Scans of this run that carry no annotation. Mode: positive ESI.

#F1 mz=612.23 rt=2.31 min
```
407.2895=7.5
525.0355=6.4
550.0267=12.0
562.4426=5.6
567.0888=5.9
568.1812=36.3
569.3942=5.8
571.6304=7.5
576.0913=11.7
577.4446=5.2
589.7548=6.9
593.1442=6.7
594.0979=100.0
594.7144=11.5
595.2300=26.8
602.5294=5.9
603.2242=12.5
603.9052=6.0
```

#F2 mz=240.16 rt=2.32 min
```
178.1319=5.0
179.9721=19.1
180.9907=4.4
194.0654=19.5
196.0703=15.0
198.1830=5.4
204.0827=6.7
212.1065=5.2
222.0898=100.0
223.0045=12.6
231.1879=4.2
```

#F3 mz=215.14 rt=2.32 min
```
115.9465=100.0
136.9580=5.6
154.0901=6.1
155.0324=18.0
157.1974=6.6
158.0481=6.8
168.9725=15.2
170.1096=6.6
172.0813=11.5
173.0988=13.5
179.0117=6.8
184.1010=30.2
187.0774=19.0
191.7745=5.5
196.1083=12.9
197.0503=73.8
198.0920=10.7
206.1290=15.6
```

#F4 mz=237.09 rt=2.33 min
```
146.0067=100.0
190.9981=9.5
193.0356=4.8
218.9910=47.8
```

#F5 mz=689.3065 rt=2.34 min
```
304.8277=4.8
496.3238=4.9
539.9215=5.8
561.2686=6.2
591.2094=8.2
626.3027=5.0
627.2222=9.9
629.1786=6.8
645.2324=11.1
646.1416=4.5
653.1385=10.3
654.0802=4.7
658.4646=4.7
670.1695=13.8
671.2773=100.0
672.1597=23.8
673.4418=7.7
680.2524=6.8
```

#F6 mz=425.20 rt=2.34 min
```
123.9992=9.4
229.0892=100.0
302.0577=5.2
303.0185=4.9
319.1883=51.5
320.1850=17.8
363.1805=7.9
366.1042=7.3
379.1360=10.9
380.1256=8.1
381.2139=17.7
382.1732=5.3
389.0880=14.1
390.0731=4.9
397.0329=5.3
406.2671=7.1
407.1324=97.4
408.0845=36.9
```

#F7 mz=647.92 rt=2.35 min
```
458.1898=6.1
506.4660=6.6
508.4932=7.3
553.1678=7.5
585.2676=12.7
586.1948=5.8
594.0740=6.7
602.1823=7.8
603.1656=32.9
604.2044=20.2
610.9371=17.6
612.0308=15.2
618.2888=6.4
629.2603=76.8
630.2203=100.0
631.0856=16.5
638.2471=7.9
639.4416=6.3
```

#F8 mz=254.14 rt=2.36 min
```
87.8963=15.2
101.9672=14.8
129.9219=7.9
147.9422=17.6
162.0023=15.6
170.0928=6.8
179.9527=18.6
190.0450=5.8
194.0239=40.4
195.0611=28.7
208.0542=21.2
209.1113=6.5
210.1109=13.8
212.1830=5.5
218.0664=7.1
235.0307=12.8
236.0309=100.0
237.0839=25.0
```

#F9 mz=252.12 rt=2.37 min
```
135.9189=14.6
151.9552=5.3
162.0531=9.2
166.0091=12.2
178.0396=4.5
187.9999=7.8
190.1505=5.5
192.0138=18.6
193.9421=4.7
206.0362=33.2
207.1139=6.3
208.0700=14.6
209.1854=4.2
216.2243=8.7
233.0417=7.3
234.0767=100.0
234.9557=16.9
243.2495=5.6
```

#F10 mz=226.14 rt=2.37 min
```
104.9960=5.4
150.0651=17.1
154.0427=5.6
166.0144=17.3
167.0164=4.6
168.0217=5.4
179.1167=4.5
180.0330=22.9
182.0879=10.7
184.0676=4.1
190.1437=9.7
198.1392=8.3
208.0200=100.0
209.0887=10.8
216.9089=4.1
```

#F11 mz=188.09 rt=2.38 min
```
109.9081=4.2
123.9876=11.1
125.9533=16.3
128.0639=16.0
129.1035=7.1
132.1716=5.0
141.9557=26.8
144.0592=4.8
146.0461=13.5
151.9572=6.8
156.1016=14.2
159.9550=9.9
170.0329=100.0
170.9701=9.7
179.0640=5.5
```

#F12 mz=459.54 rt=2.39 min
```
396.2987=5.6
397.3339=6.9
398.1466=7.5
399.0483=6.2
413.1721=5.8
414.1327=11.0
415.1648=14.4
416.1346=18.9
423.0324=11.8
424.0232=10.2
431.1979=6.7
441.1440=100.0
442.1165=63.5
443.1546=7.9
```

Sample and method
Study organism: Coral reef sea water
MS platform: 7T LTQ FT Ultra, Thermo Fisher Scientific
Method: reverse phase LC, positive ESI, FT-ICR
Treatment: off reef seawater
Material: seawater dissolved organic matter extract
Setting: near-shore hard bottom reef
Study: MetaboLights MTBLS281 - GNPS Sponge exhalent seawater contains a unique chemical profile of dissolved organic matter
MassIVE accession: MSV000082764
